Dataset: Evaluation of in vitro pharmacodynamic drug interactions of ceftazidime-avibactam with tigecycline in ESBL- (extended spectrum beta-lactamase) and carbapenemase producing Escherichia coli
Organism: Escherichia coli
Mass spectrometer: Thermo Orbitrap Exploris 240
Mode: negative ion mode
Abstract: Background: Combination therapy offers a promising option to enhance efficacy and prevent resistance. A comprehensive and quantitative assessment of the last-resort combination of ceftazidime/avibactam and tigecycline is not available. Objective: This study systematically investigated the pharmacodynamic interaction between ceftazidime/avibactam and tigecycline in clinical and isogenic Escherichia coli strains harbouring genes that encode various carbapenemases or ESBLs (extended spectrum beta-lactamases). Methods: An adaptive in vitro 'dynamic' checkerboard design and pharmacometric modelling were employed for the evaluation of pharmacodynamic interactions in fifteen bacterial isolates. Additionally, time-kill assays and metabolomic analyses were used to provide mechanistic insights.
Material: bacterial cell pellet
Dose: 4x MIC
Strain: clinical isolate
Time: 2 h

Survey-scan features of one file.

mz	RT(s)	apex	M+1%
469.2846	45	5.5e5	-
567.5354	45	5.2e5	-
70.8167	45	4.3e5	-
70.3127	45	3.5e5	-
686.4201	45	3.2e5	-
397.3330	45	2.3e5	-
183.0100	45	1.9e5	-
351.2214	46	2.2e6	11
539.5048	46	1.5e6	46
353.2010	46	8.7e5	-
630.4849	46	8.2e5	40
565.5203	46	7.9e5	-
120.9013	46	7.7e5	-
397.2272	46	6.0e5	-
563.5045	46	5.8e5	-
487.3098	46	4.6e5	-
301.2386	46	3.1e5	-
333.2649	46	2.9e5	-
225.0253	46	2.8e5	-
419.2837	46	2.7e5	-
345.2287	46	2.5e5	-
481.4267	46	1.6e5	-
511.4735	46	1.3e6	-
349.2056	46	9.7e5	-
63.8088	46	7.0e5	-
461.2942	46	6.4e5	-
337.1847	46	6.1e5	-
353.3066	46	5.6e5	-
191.1080	46	2.8e5	-
199.1342	46	2.5e5	-
177.0922	46	2.2e5	-
70.8161	46	2.0e5	-
341.3065	46	2.0e5	-
341.2700	46	2.0e5	-
315.2542	46	1.9e5	-
275.2228	46	1.9e5	-
367.3222	46	1.8e5	-
537.4889	47	1.6e6	37
509.4577	47	1.2e6	39
426.9685	47	1.1e6	-
134.8948	47	9.9e5	-
535.4735	47	7.5e5	41
323.1689	47	6.0e5	-
459.2788	47	4.1e5	-
337.2365	47	3.9e5	-
70.3128	47	3.9e5	-
183.0109	47	3.6e5	-
63.3048	47	3.3e5	-
233.0820	47	3.1e5	-
251.2020	47	2.9e5	-
137.0245	47	1.9e5	-
628.4691	48	4.7e5	-
277.1845	49	2.0e6	-
79.9438	49	1.7e6	-
309.1532	49	6.2e5	-
705.4709	49	5.6e5	-
253.2716	49	5.1e5	-
507.4426	49	4.6e5	-
731.4863	49	4.1e5	44
321.1741	49	3.6e5	-
63.3049	49	3.2e5	-
313.2751	49	2.8e5	-
283.1107	49	2.3e5	-
149.0610	49	2.2e5	-
327.2545	49	2.1e5	-
83.0252	50	1.2e6	-
665.4396	50	8.5e5	48
759.5176	50	8.0e5	43
82.8345	50	6.3e5	-
771.5177	50	5.5e5	41
763.5123	50	4.7e5	-
283.2281	50	4.5e5	-
295.1375	50	4.4e5	-
789.5280	50	4.4e5	-
743.4867	50	4.0e5	65
355.2860	50	2.3e5	-
303.1814	50	2.3e5	-
99.0453	50	2.3e5	-
299.2230	50	1.9e5	-
239.1291	50	1.4e6	14
299.2593	50	1.3e6	19
83.0584	50	7.6e5	-
295.2279	50	6.4e5	-
211.1705	50	5.2e5	-
80.0553	50	4.8e5	-
735.4812	50	4.7e5	-
761.5325	50	4.4e5	52
285.1344	50	2.9e5	-
311.2592	50	2.8e5	-
223.1342	50	2.3e5	-
341.1795	50	2.2e5	-
282.0985	50	2.2e5	-
83.1699	50	2.1e5	-
293.2124	50	1.9e5	-
85.9491	50	1.9e5	-
253.1811	50	1.8e5	-
148.9528	50	1.7e5	-
261.1495	50	1.6e5	-
369.3016	50	1.6e5	-
197.1549	51	1.9e6	15
269.2123	51	1.9e6	19
271.2280	51	1.3e6	13
255.1969	51	1.1e6	17
195.1392	51	4.6e5	-
761.4968	51	4.5e5	40
201.0139	51	3.5e5	-
297.1707	51	3.1e5	-
313.2388	51	3.0e5	-
249.1533	51	2.9e5	-
313.2023	51	2.7e5	-
169.0872	51	2.6e5	-
257.1396	51	2.3e5	-
663.4239	51	2.2e5	-
317.1608	51	2.1e5	-
251.1290	51	2.1e5	-
283.1916	51	2.0e5	-
87.0088	51	1.6e5	-
311.1866	51	1.3e6	26
155.0716	51	9.2e5	-
113.0609	51	6.2e5	-
241.1811	51	4.6e5	-
183.1393	51	4.3e5	-
305.1608	51	4.2e5	-
241.1084	51	4.0e5	-
277.1445	51	3.9e5	-
257.2124	51	3.8e5	-
243.1967	51	3.6e5	-
321.1558	51	3.2e5	-
225.1135	51	2.5e5	-
229.1811	51	2.4e5	-
255.1240	51	2.3e5	-
379.1979	51	2.2e5	-
289.1658	51	2.2e5	-
227.1290	51	2.1e5	-
267.1967	51	2.0e5	-
325.2388	51	1.7e5	-
139.0766	51	7.9e4	-
309.1709	52	1.7e6	20
76.4998	52	6.7e5	-
269.1396	52	5.2e5	-
236.1055	52	5.1e5	-
169.1236	52	4.8e5	-
227.1655	52	4.4e5	-
363.2032	52	3.0e5	-
215.1654	52	2.6e5	-
259.1550	52	2.2e5	-
229.1447	52	2.2e5	-
315.1817	52	2.0e5	-
285.2073	52	1.8e5	-
195.1028	52	1.6e5	-
333.1559	52	1.5e5	-
79.6143	52	1.5e5	-
303.1451	52	1.4e5	-
273.1346	52	1.2e5	-
449.2311	52	7.5e4	-
253.1447	53	2.0e6	17
143.1079	53	1.9e6	10
242.1764	53	9.9e5	14
249.1134	53	8.3e5	-
424.2476	53	7.1e5	-
209.1549	53	7.0e5	-
464.2787	53	6.3e5	18
213.1498	53	5.6e5	-
728.5231	53	5.1e5	-
420.7447	53	4.2e5	57
201.1134	53	3.8e5	-
434.7603	53	3.3e5	67
155.1080	53	2.8e5	-
173.1185	53	2.5e5	-
241.1447	53	2.2e5	-
187.1341	53	2.2e5	-
263.1291	53	1.8e5	-
243.1604	53	1.8e5	-
201.1499	53	1.6e5	-
215.1290	53	1.4e5	-
520.3044	53	1.3e5	-
267.1605	53	1.2e5	-
266.0745	53	1.2e5	-
343.2131	53	1.2e5	-
221.8007	53	1.1e5	-
329.1529	53	1.1e5	-
231.1605	53	9.7e4	-
360.2400	53	8.5e4	-
277.1228	53	5.0e5	-
634.4453	53	4.9e5	35
416.3752	53	4.7e5	-
129.0923	53	4.0e5	-
674.4761	53	3.2e5	-
632.4295	53	2.5e5	38
275.1403	53	2.4e5	-
421.7526	53	2.2e5	67
844.5103	53	2.1e5	47
870.5259	53	2.1e5	54
165.0228	53	2.0e5	-
217.0032	53	1.9e5	-
342.2402	53	1.7e5	-
842.4946	53	1.7e5	65
455.2416	53	1.5e5	-
125.9005	53	1.4e5	-
676.4919	53	1.3e5	-
658.4447	53	1.2e5	-
732.5178	53	1.0e5	-
480.3103	53	9.6e4	-
660.4608	54	1.9e6	39
702.5075	54	1.9e6	40
76.4999	54	1.1e6	-
313.0997	54	4.4e5	-
79.3906	54	4.0e5	-
201.0257	54	3.2e5	-
722.5049	54	2.2e5	-
704.4873	54	2.0e5	31
712.4919	54	1.9e5	55
740.5233	54	1.7e5	-
186.1137	54	1.6e5	-
315.0967	54	1.5e5	-
79.5021	54	1.4e5	-
169.0984	54	1.0e5	-
200.9996	54	8.2e4	-
390.1808	54	7.7e4	-
133.0144	54	7.6e4	-
700.4917	55	3.3e5	-
76.6114	55	3.2e5	-
83.0584	55	2.9e5	-
729.5263	55	2.3e5	-
102.0562	55	9.7e4	-
730.5024	55	9.2e4	-
79.7260	55	8.5e4	-
584.2728	55	8.3e4	-
427.7525	55	8.0e4	-
76.2760	55	7.7e4	-
73.6093	55	7.2e4	-
691.5108	55	3.8e5	30
191.0199	55	3.5e5	-
79.6146	55	2.9e5	-
96.9698	55	1.3e5	-
675.4796	55	1.1e5	-
136.8633	55	1.0e5	-
259.1088	55	8.5e4	-
127.0014	55	8.4e4	-
82.5052	55	7.9e4	-
141.0171	56	1.1e6	6
133.9919	56	1.0e5	-
89.0245	56	2.3e5	-
121.0296	56	1.3e5	-
638.5385	56	7.8e4	38
340.1188	58	1.4e5	-
61.0182	58	2.1e6	-
136.8633	59	8.6e4	-
61.9884	61	1.7e6	-
65.0146	63	3.9e5	-
249.1359	63	1.8e5	14
61.0206	63	7.3e4	-
129.0559	64	6.4e5	8
340.1882	64	4.0e5	18
376.1652	64	3.9e5	15
403.1842	64	1.2e5	24
243.1715	64	7.2e4	-
167.8369	65	5.0e5	-
136.8918	65	3.4e5	-
134.8948	66	1.0e6	-
135.8949	66	1.1e5	-
106.0412	67	1.2e6	-
111.0201	69	9.9e5	-
169.8339	69	8.3e5	-
338.1978	69	1.2e5	-
61.9884	70	2.0e6	-
171.8320	70	3.5e5	-
167.8369	71	9.1e5	-
173.8293	71	1.2e5	-
158.9393	71	7.8e4	-
83.0252	73	9.7e5	-
641.0905	73	7.2e4	-
65.0146	74	1.0e6	-
194.9060	74	6.2e5	-
160.9357	74	1.1e5	-
236.9530	74	9.6e4	-
195.9060	74	7.5e4	-
146.9661	75	8.2e4	-
145.0522	76	4.0e5	-
100.9337	76	3.5e5	-
328.1688	76	2.0e5	23
173.9577	76	1.2e5	-
140.9863	76	8.3e4	-
232.9792	76	7.6e4	-
186.9738	76	7.4e4	-
172.9581	76	1.4e6	-
94.9807	76	5.8e5	-
131.0364	76	2.8e5	-
253.1115	76	2.5e5	-
239.1263	76	1.9e5	-
704.5139	76	9.8e4	-
363.1852	76	9.2e4	-
136.8634	76	8.9e4	-
374.8951	76	8.1e4	-
108.9964	76	7.7e4	-
310.9023	77	5.9e5	-
196.9945	77	5.8e5	-
179.0384	77	5.1e5	-
154.9476	77	3.6e5	-
130.9443	77	2.4e5	-
292.9461	77	2.2e5	-
353.2011	77	1.6e5	-
208.9348	77	1.4e5	-
171.8323	77	1.1e5	-
770.4948	77	1.0e5	50
174.9550	77	9.6e4	-
312.8993	77	9.0e4	-
96.9697	77	8.3e4	-
694.4731	77	7.8e4	-
232.9249	78	1.6e6	-
292.8917	78	6.9e5	-
166.0545	78	3.3e5	-
334.9389	78	2.6e5	24
257.9609	78	2.1e5	-
221.0309	78	1.8e5	-
293.8912	78	1.4e5	-
316.9824	78	1.3e5	-
434.7603	78	1.0e5	-
208.9187	78	8.0e4	-
674.9723	78	7.7e4	-
246.9405	78	7.7e4	-
197.9940	78	7.4e4	-
420.7448	78	7.2e4	-
328.1837	78	7.2e4	-
265.1481	78	7.8e5	15
309.1746	78	2.3e5	19
280.9976	78	1.1e5	-
249.1498	78	1.1e5	-
166.9839	78	1.1e5	-
294.8885	78	1.1e5	-
338.9645	78	9.8e4	-
119.0171	79	7.9e5	-
311.9018	79	1.5e5	-
293.1800	79	2.6e5	-
298.1298	79	1.1e5	-
367.3587	79	7.9e4	-
311.1570	79	7.2e4	-
256.9613	80	1.2e6	-
269.1159	80	1.0e5	-
307.1429	80	8.6e4	-
228.1005	80	8.5e4	-
280.1318	80	8.1e4	-
277.1447	80	7.7e4	-
180.0781	80	7.4e4	-
221.1046	80	7.2e4	-
145.0522	81	1.9e6	-
171.1393	81	5.7e5	-
351.2214	81	2.9e5	20
233.9244	81	2.4e5	-
234.9216	81	1.6e5	-
164.0832	81	8.0e4	-
156.0015	81	1.3e5	-
319.2315	81	1.3e5	-
299.0082	81	1.0e5	-
239.0958	83	1.5e5	-
284.9693	83	1.5e5	-
314.9282	83	1.3e5	-
156.9988	83	9.9e4	-
112.0166	83	7.8e4	-
306.2194	83	7.3e4	-
133.0521	83	1.8e6	-
130.0412	83	1.4e6	-
120.0569	83	1.2e6	-
118.0412	83	1.1e6	-
82.0299	83	4.7e5	-
95.0252	83	3.8e5	-
149.0470	83	3.5e5	-
110.0361	83	3.3e5	-
225.1109	83	1.8e5	-
235.1216	83	1.5e5	-
137.0470	83	1.2e5	-
74.0248	83	1.2e5	-
115.0514	83	1.1e5	-
349.1694	83	1.1e5	-
420.9760	83	1.1e5	-
66.0098	84	1.9e6	-
108.0204	84	1.2e6	-
68.0143	84	1.2e6	-
65.9986	84	1.1e6	-
67.0302	84	1.1e6	-
122.0361	84	1.1e6	-
99.0201	84	1.1e6	-
124.0518	84	1.0e6	-
116.0256	84	7.1e5	-
104.0256	84	7.0e5	-
134.0362	84	5.6e5	-
79.0302	84	5.0e5	-
66.0179	84	4.7e5	-
93.0095	84	4.6e5	-
117.0208	84	4.5e5	-
120.0205	84	4.5e5	-
89.0146	84	3.1e5	-
84.0285	84	2.6e5	-
164.0468	84	2.4e5	-
137.0358	84	2.2e5	-
188.0580	84	2.2e5	-
135.0202	84	2.0e5	-
146.0362	84	1.9e5	-
121.0409	84	1.8e5	-
121.0285	84	1.7e5	-
